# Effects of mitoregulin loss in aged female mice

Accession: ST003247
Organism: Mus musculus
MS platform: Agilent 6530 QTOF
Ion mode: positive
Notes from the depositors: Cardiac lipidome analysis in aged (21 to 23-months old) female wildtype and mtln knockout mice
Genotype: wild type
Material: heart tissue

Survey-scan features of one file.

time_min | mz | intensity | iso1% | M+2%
6.99 | 101.258 | 1.8e3 | - | -
7.00 | 840.574 | 1.7e4 | 49 | 19
7.00 | 623.503 | 2.0e3 | - | -
7.01 | 930.604 | 7.5e3 | 58 | 20
7.01 | 659.491 | 3.5e3 | 89 | -
7.01 | 1553.056 | 1.6e3 | - | -
7.02 | 1486.029 | 1.9e3 | - | -
7.04 | 906.482 | 8.9e3 | 63 | 54
7.04 | 1594.135 | 7.4e3 | - | -
7.04 | 740.542 | 3.2e3 | 48 | -
7.04 | 1512.051 | 2.7e3 | - | -
7.04 | 1643.167 | 2.0e3 | - | -
7.04 | 800.568 | 1.9e3 | 74 | -
7.05 | 748.526 | 2.3e4 | - | -
7.05 | 722.511 | 2.2e4 | 50 | -
7.05 | 1595.105 | 4.3e3 | - | -
7.05 | 1577.074 | 3.9e3 | - | -
7.05 | 736.579 | 3.8e3 | 45 | -
7.05 | 1677.092 | 2.7e3 | 107 | 55
7.05 | 819.581 | 2.3e3 | - | -
7.06 | 754.571 | 3.5e3 | 64 | -
7.06 | 1620.135 | 2.8e3 | 88 | -
7.06 | 596.486 | 2.7e3 | 49 | -
7.06 | 1627.105 | 2.3e3 | - | -
7.07 | 1602.119 | 1.0e4 | - | -
7.07 | 1513.054 | 7.0e3 | - | -
7.07 | 910.576 | 2.4e3 | 61 | -
7.07 | 1495.133 | 1.7e3 | - | -
7.08 | 880.591 | 2.1e4 | 48 | 16
7.08 | 1522.086 | 1.6e4 | 91 | -
7.08 | 774.544 | 1.1e4 | - | -
7.08 | 891.665 | 5.3e3 | 65 | 23
7.08 | 877.644 | 5.2e3 | 62 | 22
7.08 | 700.571 | 3.0e3 | - | -
7.09 | 1584.120 | 1.1e4 | - | -
7.09 | 1603.095 | 6.3e3 | 55 | -
7.09 | 863.567 | 6.0e3 | 51 | -
7.09 | 1622.131 | 5.2e3 | - | -
7.09 | 756.571 | 1.9e3 | - | -
7.11 | 751.554 | 9.3e3 | - | -
